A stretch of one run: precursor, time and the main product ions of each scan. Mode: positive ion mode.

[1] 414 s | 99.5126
<peaks>
78.9988;283
80.9304;47
81.0697;58
84.9950;47
88.0044;400
94.9436;67
96.0096;145
97.0100;999
97.9537;76
98.0071;147
</peaks>

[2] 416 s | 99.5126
<peaks>
78.9377;62
78.9977;179
79.9949;63
88.0038;502
89.0017;129
92.9458;90
97.0094;999
97.1129;116
98.0059;69
</peaks>

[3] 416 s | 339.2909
<peaks>
140.9866;115
142.9854;103
150.9850;109
155.0058;95
166.9991;103
171.0032;103
181.0559;109
189.0050;172
191.0012;183
199.0233;101
201.0091;130
203.0236;223
207.0696;84
227.0457;99
239.0572;108
337.1061;999
337.1691;104
339.2909;206
</peaks>

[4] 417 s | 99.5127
<peaks>
78.9985;214
83.9969;99
88.0037;482
89.0026;47
96.0101;72
97.0098;999
98.0086;213
</peaks>

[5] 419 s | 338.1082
<peaks>
112.9892;182
116.9722;244
125.1314;206
131.0007;320
140.9879;526
142.9848;325
144.9937;196
155.0152;191
169.0167;268
187.0056;186
189.0050;454
191.0055;406
200.9962;201
203.0275;196
215.0268;186
312.1290;225
333.1479;301
338.1107;999
</peaks>

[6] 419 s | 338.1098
<peaks>
117.9707;128
124.9733;128
140.9946;384
142.9965;225
148.9872;122
153.0222;174
174.9855;120
185.0129;157
189.0061;464
201.0085;176
203.0231;171
226.0510;139
227.0441;154
235.0954;145
239.0626;134
253.0732;145
296.1620;131
338.1101;999
</peaks>

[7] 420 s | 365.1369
<peaks>
97.0741;130
105.0344;130
111.0809;116
135.9278;113
146.0941;90
159.1239;130
169.0757;90
170.9977;101
174.9883;136
225.9052;136
233.0773;119
298.0951;142
319.2276;107
325.0742;93
330.0380;171
333.1421;101
336.1951;142
365.1405;999
</peaks>

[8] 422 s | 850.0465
<peaks>
129.0677;46
175.9894;64
220.9237;60
227.9252;202
228.9063;59
243.0096;56
245.9368;284
299.9223;71
327.9258;72
431.9525;60
439.9944;53
581.9806;54
675.9263;46
675.9948;64
755.9797;48
807.9950;999
809.0090;260
850.0480;113
</peaks>

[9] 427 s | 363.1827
<peaks>
140.9861;799
153.9955;369
164.9953;351
167.0054;424
168.9807;351
169.0162;605
170.9995;333
174.9882;436
177.0238;739
185.0109;466
189.0084;999
209.0139;394
209.0878;436
215.0389;575
227.0392;388
239.0595;339
251.0488;599
361.1811;497
</peaks>

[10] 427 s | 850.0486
<peaks>
95.0082;56
175.9917;70
185.9603;79
209.1184;62
225.9353;70
243.9507;78
245.9389;293
246.9184;131
296.9056;59
299.9323;56
307.0512;59
451.9530;101
479.0086;59
547.2709;79
675.9767;121
807.9994;999
808.9986;214
850.0589;74
</peaks>

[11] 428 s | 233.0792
<peaks>
76.9305;54
101.0573;124
115.9616;157
116.9749;91
133.9787;111
135.9260;74
143.9743;124
152.9566;140
216.8986;116
233.0783;999
</peaks>

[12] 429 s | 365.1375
<peaks>
103.0766;71
156.9953;65
184.9855;110
185.0156;95
189.0111;117
199.0005;87
201.0485;69
207.0481;81
211.0283;131
213.0422;76
215.0431;104
251.0553;92
253.0666;104
267.0840;239
288.2333;71
322.9181;69
361.1655;111
365.1418;999
</peaks>

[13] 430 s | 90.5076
<peaks>
79.0007;999
87.0040;463
88.0051;901
</peaks>

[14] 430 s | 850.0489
<peaks>
136.0640;55
147.1181;63
165.0936;71
185.9490;65
227.9329;96
228.9081;56
246.9231;64
299.9331;64
543.9718;100
628.9891;84
655.9743;97
675.9777;128
695.9788;69
807.9980;999
808.9681;58
809.0139;148
810.0111;64
850.0506;56
</peaks>

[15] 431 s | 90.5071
<peaks>
79.9987;217
83.9972;264
88.0058;717
88.0210;999
</peaks>

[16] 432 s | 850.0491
<peaks>
184.0727;51
194.9756;45
227.9251;57
228.9112;45
245.9262;47
246.9176;55
285.1417;48
299.9310;71
323.1681;50
369.2078;46
509.4522;47
535.7127;49
563.9796;139
655.9634;60
675.9738;88
808.0020;999
808.9915;198
847.5912;50
</peaks>

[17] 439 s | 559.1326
<peaks>
93.0715;46
131.0879;45
153.0605;43
193.9968;45
212.0957;43
221.1537;43
223.0677;70
225.0426;69
298.0771;46
301.0695;81
355.0856;46
366.9552;64
367.2231;56
400.2592;60
419.7346;47
441.1641;46
557.6249;46
559.1325;999
</peaks>

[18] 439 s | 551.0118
<peaks>
95.0105;451
97.1006;467
115.9679;999
116.9744;274
117.9606;310
133.9782;289
168.9418;360
190.9997;350
223.0652;781
229.9232;335
265.2516;680
283.0324;314
297.2834;294
299.0584;543
355.0655;472
372.1055;330
471.9879;335
536.9984;482
</peaks>

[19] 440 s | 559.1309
<peaks>
118.0856;104
142.9798;72
199.0103;90
223.0627;104
225.0462;146
226.0298;54
227.0394;132
233.8976;61
250.9858;56
269.0017;97
280.9685;71
285.0101;75
302.0673;56
356.0693;72
357.2269;58
371.1031;58
432.9975;58
559.1323;999
</peaks>

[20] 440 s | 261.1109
<peaks>
76.9327;86
109.0988;117
132.0779;86
135.9477;97
142.0862;89
164.9742;109
175.0965;114
184.1045;75
185.1146;78
202.8862;100
217.8909;106
219.8812;81
231.0443;95
240.9772;103
246.8965;86
251.9073;209
254.9115;109
261.1118;999
</peaks>

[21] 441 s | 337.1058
<peaks>
83.0851;42
144.9758;34
150.9790;60
167.0011;50
168.9918;38
176.0690;33
185.0044;35
189.0068;65
199.0310;46
207.0968;32
210.0711;45
219.8792;33
223.1024;32
259.0837;30
309.9016;51
317.2158;34
335.1884;35
337.1068;999
</peaks>

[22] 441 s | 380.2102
<peaks>
116.9859;193
131.0012;317
143.0001;382
145.0160;210
174.9928;482
185.0109;213
189.0073;728
190.9980;184
192.0074;156
199.0234;184
203.0210;250
205.0186;235
337.1606;330
339.1840;999
340.1880;149
341.1800;253
357.1967;574
358.1920;166
</peaks>

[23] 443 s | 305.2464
<peaks>
89.0208;219
91.0540;190
91.1282;86
101.0597;113
120.8836;95
121.0874;80
168.8771;139
173.0004;101
191.1139;77
197.1331;89
202.8768;110
227.1197;56
239.0986;80
245.1122;80
287.1616;113
289.2513;77
305.2485;999
</peaks>

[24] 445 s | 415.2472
<peaks>
107.0470;33
131.0012;66
138.9924;34
140.9862;62
153.0194;33
174.9888;39
184.9859;46
185.0064;32
189.0085;63
203.0233;32
217.0357;35
337.1700;47
339.1881;116
340.1847;57
341.1875;32
354.1972;87
355.2031;34
415.2468;999
</peaks>

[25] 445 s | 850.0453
<peaks>
175.9868;91
186.9848;52
216.9593;46
227.9225;105
246.9222;56
256.9656;53
297.1636;40
299.9299;70
452.9386;40
523.9641;41
563.9716;78
675.9971;70
693.9880;90
695.9684;44
807.9990;999
809.0045;122
810.0045;63
825.0872;48
</peaks>

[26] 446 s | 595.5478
<peaks>
75.0271;66
99.0639;128
103.0515;67
107.0588;104
111.0570;71
167.0582;79
189.1377;91
249.9231;67
266.2621;74
293.1717;84
339.2227;89
365.1868;89
373.1613;77
403.0401;79
557.2971;71
593.4619;94
593.5436;91
595.5503;999
</peaks>

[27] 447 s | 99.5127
<peaks>
79.0000;202
84.9942;62
88.0044;748
89.0039;119
96.9828;87
97.0099;999
98.0070;339
</peaks>

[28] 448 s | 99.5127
<peaks>
78.9994;66
83.9975;156
88.0046;526
92.9490;45
97.0106;999
98.0095;222
</peaks>

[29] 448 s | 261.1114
<peaks>
81.0715;115
83.0844;84
90.9598;98
103.0214;112
123.0773;112
139.1034;112
141.0193;90
145.0898;98
174.8665;84
205.0140;101
210.8874;92
230.8696;84
235.1562;106
238.8832;154
241.8890;95
242.8950;81
243.1062;90
261.1150;999
</peaks>

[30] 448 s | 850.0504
<peaks>
97.0645;51
117.0870;50
128.0619;51
135.9761;56
181.0898;62
225.9288;76
227.9269;102
247.9338;79
250.1166;84
259.1509;53
356.0799;53
543.9604;55
655.9814;71
675.9948;84
807.9046;74
807.9999;999
808.9578;63
809.0109;228
</peaks>

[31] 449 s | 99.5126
<peaks>
78.9986;76
83.9960;197
84.9453;103
88.0043;945
89.0018;232
93.0609;53
97.0096;999
98.0086;224
</peaks>

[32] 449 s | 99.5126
<peaks>
78.9992;248
84.9943;43
88.0043;598
89.0046;63
93.0004;49
97.0098;999
98.0075;190
</peaks>

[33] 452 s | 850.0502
<peaks>
164.9585;54
175.9872;54
212.9201;49
254.9718;47
299.9263;46
390.9404;42
411.9386;45
655.9716;46
675.9850;153
807.9426;88
808.0043;999
809.0072;104
810.0093;47
</peaks>

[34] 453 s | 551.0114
<peaks>
97.1003;547
133.9787;492
177.1738;412
187.8734;349
195.1860;460
241.2203;365
247.2437;397
250.9134;531
265.2589;579
297.2804;753
394.4675;452
407.3158;389
462.0015;341
527.9907;420
528.2067;397
538.9968;381
548.8607;357
549.3842;999
</peaks>

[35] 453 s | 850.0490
<peaks>
227.9262;113
237.9445;45
245.9385;68
247.9287;47
248.9164;65
299.9279;80
322.9268;56
338.9271;42
379.9285;43
451.9577;47
587.5546;47
675.9814;59
693.9824;51
698.9811;48
807.9295;67
808.0026;999
808.9993;111
850.0578;158
</peaks>

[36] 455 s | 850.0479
<peaks>
151.0782;54
215.0952;64
227.9292;58
228.9280;70
237.9753;61
245.9406;76
248.9197;76
299.9353;96
359.9499;78
405.1915;58
543.9592;80
583.9689;54
655.9788;118
675.9800;114
695.9782;85
807.9973;999
809.0029;156
810.0135;58
</peaks>

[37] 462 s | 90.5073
<peaks>
76.9343;190
78.9991;325
84.9471;230
88.0052;999
</peaks>

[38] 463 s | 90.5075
<peaks>
78.9991;255
84.9460;240
88.0033;999
89.0027;210
</peaks>

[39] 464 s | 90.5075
<peaks>
79.4966;118
81.1537;268
83.5743;401
83.7987;275
85.0039;142
88.0044;999
88.7611;87
88.9950;307
</peaks>

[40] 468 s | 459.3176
<peaks>
123.1164;80
161.9877;71
192.9776;115
225.0401;76
233.1553;69
247.1715;86
255.1284;80
263.8902;94
265.0649;105
267.0924;78
269.1460;99
301.2127;99
376.7237;73
410.7108;107
441.3586;160
457.3152;86
457.3713;109
459.3179;999
</peaks>

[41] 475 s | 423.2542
<peaks>
107.0795;275
126.9826;339
128.9800;284
142.9998;334
149.1338;406
153.0179;368
155.0185;254
167.0356;296
169.0190;284
170.9922;423
173.0125;601
176.9854;318
189.0036;648
200.9999;275
341.2031;664
359.2172;783
377.2199;999
395.2333;749
</peaks>

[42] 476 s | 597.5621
<peaks>
89.0419;136
93.0375;99
95.0521;63
109.1026;95
114.0791;78
124.0892;59
149.0893;57
166.0941;62
170.1689;72
239.2464;55
254.2137;57
268.9830;57
299.0620;93
345.2835;59
492.6559;74
523.3035;78
595.4636;61
597.5659;999
</peaks>

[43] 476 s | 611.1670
<peaks>
207.0334;733
223.0650;828
225.0412;578
248.9887;202
250.9692;371
267.0046;321
268.9774;274
281.0491;276
285.0107;614
286.0170;214
299.0629;414
355.0688;999
356.0756;411
357.0664;538
371.1011;744
372.1045;288
429.1011;283
609.3638;621
</peaks>

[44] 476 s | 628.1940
<peaks>
167.0590;237
189.9713;225
191.9987;222
207.0334;444
223.0648;866
224.0616;262
225.0427;891
266.9975;447
269.0049;231
281.0507;336
285.0083;626
299.0617;691
355.0667;999
356.0745;623
371.1011;817
372.1038;358
373.0821;284
445.1253;422
</peaks>

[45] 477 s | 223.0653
<peaks>
98.0599;406
107.0852;218
132.9624;224
139.9882;206
143.9630;260
155.1073;236
155.9743;224
182.9661;272
191.0066;454
194.1132;266
198.9934;230
200.9747;339
204.9669;218
205.1694;254
207.1361;291
208.0220;224
209.0101;575
223.0665;999
</peaks>

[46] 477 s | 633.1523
<peaks>
95.0910;34
111.0846;34
123.0441;33
151.0336;33
207.0329;44
223.0684;142
225.0501;47
227.0331;38
268.9963;36
285.0064;38
286.0130;68
299.0684;73
355.0685;104
356.0865;56
357.0655;116
372.1046;40
373.1048;70
633.1520;999
</peaks>

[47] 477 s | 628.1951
<peaks>
207.0339;298
223.0614;685
225.0469;594
248.9859;177
250.9696;247
266.9989;354
268.0028;175
268.9817;290
281.0533;282
282.0497;183
285.0118;583
299.0646;824
355.0746;940
356.0708;516
357.0673;252
371.1096;999
372.0995;282
445.1273;384
</peaks>

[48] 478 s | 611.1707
<peaks>
121.0999;239
149.0436;369
190.9967;253
207.0306;475
223.0645;382
225.0446;999
268.9784;392
285.0099;482
286.0091;310
355.0738;920
356.0732;749
359.0276;225
371.1044;702
372.1037;443
373.0926;269
429.0900;313
430.0914;257
609.3665;901
</peaks>

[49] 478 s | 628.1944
<peaks>
223.0677;758
224.0635;261
225.0437;877
227.0261;269
267.0018;395
281.0538;774
283.0296;261
285.0102;328
287.0069;288
299.0645;458
355.0693;900
356.0664;269
357.0608;265
360.0280;280
371.1061;999
372.1062;517
429.0973;280
445.1187;367
</peaks>

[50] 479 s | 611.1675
<peaks>
91.0563;220
167.0577;259
207.0320;317
223.0645;476
225.0469;314
226.0485;167
250.9693;209
265.2547;247
267.0001;450
285.0096;767
286.0089;197
287.0117;215
355.0720;999
357.0677;353
371.1042;999
372.1014;173
397.3985;170
609.3622;958
</peaks>

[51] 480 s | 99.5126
<peaks>
79.0005;154
79.9977;64
88.0036;269
89.0028;120
97.0101;999
98.0085;127
</peaks>

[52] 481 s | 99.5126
<peaks>
78.9991;61
88.0037;547
89.0036;144
93.0004;73
97.0098;999
97.9531;45
98.0066;215
</peaks>

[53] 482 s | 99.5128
<peaks>
78.9996;140
88.0047;365
89.0020;54
97.0102;999
98.0019;141
</peaks>

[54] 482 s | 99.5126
<peaks>
88.0040;413
88.9815;65
89.0047;53
97.0100;999
98.0067;286
</peaks>

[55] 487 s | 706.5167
<peaks>
78.9536;41
86.0976;139
101.0977;131
108.0880;97
117.0907;138
118.0954;63
124.9998;67
135.1179;42
137.1064;271
166.1259;52
175.1341;140
184.0750;999
185.0804;187
190.9035;49
199.1448;53
234.1784;49
703.5693;108
704.5817;65
</peaks>

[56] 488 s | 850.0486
<peaks>
216.9576;51
228.9138;62
236.9626;54
245.9378;73
247.9334;40
248.9187;52
319.9315;54
543.9598;67
563.9698;125
655.9686;61
665.6309;56
675.9879;132
808.0020;999
809.0001;169
850.0500;98
</peaks>

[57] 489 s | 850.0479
<peaks>
166.9556;50
173.9944;47
185.9520;41
210.9206;56
227.9320;72
228.9170;54
229.9239;43
236.9663;62
245.9407;90
248.9163;42
563.9684;43
675.9888;84
693.9881;47
808.0005;999
809.0062;131
850.0569;102
</peaks>

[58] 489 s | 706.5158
<peaks>
81.0714;63
86.0971;103
108.0863;275
125.0003;74
137.1088;69
157.1248;94
175.1401;101
184.0748;999
185.0767;136
195.1461;53
204.1575;87
215.1468;60
283.0412;57
309.2558;53
431.0909;58
485.3521;65
593.8615;119
703.5944;98
</peaks>

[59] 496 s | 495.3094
<peaks>
113.0251;67
139.0717;75
162.9045;72
171.0184;59
174.0557;67
194.8860;75
269.8133;57
291.1081;84
368.6816;57
369.6886;56
419.1767;61
433.7393;62
451.0633;67
475.1196;64
475.4605;73
493.2411;83
493.3129;140
495.3083;999
</peaks>

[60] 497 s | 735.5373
<peaks>
99.0786;218
108.0860;714
115.0758;236
117.0910;895
137.1069;999
138.1007;153
157.1236;279
166.1275;239
175.1369;518
186.1520;153
195.1473;291
233.1771;398
264.2654;291
282.2762;254
309.2446;162
554.5264;233
572.5319;224
573.5361;156
</peaks>

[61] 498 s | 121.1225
<peaks>
98.0121;732
103.0523;279
103.1135;441
105.0683;453
107.0109;337
115.9627;999
116.9710;407
117.9578;337
118.9722;302
</peaks>

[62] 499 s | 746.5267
<peaks>
81.0314;401
117.0935;910
157.1034;999
157.1239;652
177.1173;360
186.1262;897
215.1439;627
233.1806;334
273.1895;356
291.2190;442
313.1965;480
331.2033;363
389.2533;633
447.2928;789
505.3431;353
563.3896;445
575.5096;369
621.4147;582
</peaks>

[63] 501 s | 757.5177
<peaks>
97.1039;38
99.0802;31
118.0903;35
119.0758;40
137.0543;31
138.0688;33
184.0753;106
186.1290;86
213.9531;36
215.1512;41
252.2750;39
277.1411;40
302.7126;34
310.9355;31
389.8095;34
722.1776;41
755.5988;44
757.5131;999
</peaks>

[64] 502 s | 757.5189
<peaks>
117.0932;63
133.1055;70
135.1195;91
186.0770;59
200.8887;65
209.0080;60
244.1671;89
282.2855;58
291.1836;83
293.0611;55
294.9547;55
388.7499;58
389.2531;56
471.2737;55
505.3269;79
591.4701;63
604.9313;74
757.5202;999
</peaks>

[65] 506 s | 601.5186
<peaks>
80.9492;58
95.0868;49
135.0811;52
164.9868;92
185.1161;56
196.9794;50
205.1085;46
233.0814;46
305.2605;47
312.9729;52
313.3341;50
365.1553;59
428.3958;56
530.6572;58
533.6831;66
550.6928;58
578.2184;50
601.5159;999
</peaks>

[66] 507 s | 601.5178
<peaks>
111.0852;34
117.0923;38
133.0882;66
157.9752;34
161.1337;40
175.1059;42
179.0042;60
214.0347;33
233.1989;42
265.1038;37
268.1001;34
319.2618;41
329.8194;35
331.4019;35
339.2961;34
435.9278;41
584.5122;34
601.5154;999
</peaks>

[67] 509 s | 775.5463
<peaks>
115.0743;151
117.0930;547
157.1068;361
175.1283;173
186.1242;798
215.1441;341
371.2370;244
389.2491;268
447.2909;195
448.2995;184
505.3313;346
563.3809;315
621.4200;160
622.4186;166
679.4683;199
680.4572;241
693.9867;999
694.9980;221
</peaks>

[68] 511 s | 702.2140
<peaks>
184.0743;771
209.0170;254
223.0651;261
225.0437;999
250.9732;212
262.2569;243
267.0005;342
267.9982;243
281.0543;411
285.0066;336
299.0632;717
355.0745;600
359.0364;194
361.0293;235
371.0981;753
373.0902;230
429.0958;173
446.1180;184
</peaks>

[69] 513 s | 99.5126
<peaks>
78.9999;228
88.0047;999
89.0015;72
97.0089;679
98.0076;346
</peaks>

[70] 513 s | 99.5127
<peaks>
79.0001;235
83.9974;85
88.0039;678
89.0026;137
97.0096;999
98.0082;144
</peaks>

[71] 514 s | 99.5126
<peaks>
76.9319;79
78.9983;92
82.0653;92
88.0041;764
89.0034;161
97.0111;999
98.0088;214
</peaks>

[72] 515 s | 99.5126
<peaks>
78.9979;169
84.9473;44
87.9813;47
88.0041;999
89.0027;87
95.8571;42
97.0105;899
97.1200;58
98.0080;221
</peaks>

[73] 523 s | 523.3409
<peaks>
111.0784;45
123.0400;41
136.1297;58
137.1370;43
140.9845;37
156.0978;43
161.1284;40
165.9558;38
167.9820;43
170.0438;47
254.2860;43
267.2763;38
281.0514;63
399.2459;41
430.7553;39
467.3091;39
521.3110;562
523.3396;999
</peaks>

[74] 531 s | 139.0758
<peaks>
81.0147;40
85.0291;139
93.0715;62
97.0667;53
98.0585;47
116.9710;152
121.1006;42
122.0735;36
139.0783;999
</peaks>

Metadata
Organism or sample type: Homo sapiens
Acquired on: maXis
Recent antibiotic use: Never
Clinical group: rotavirus vaccine non-responder
Material: stool
Extract: ethanol extraction
Project: CMI - UVA Fecal Metabolomics 10.11.2018
Accession: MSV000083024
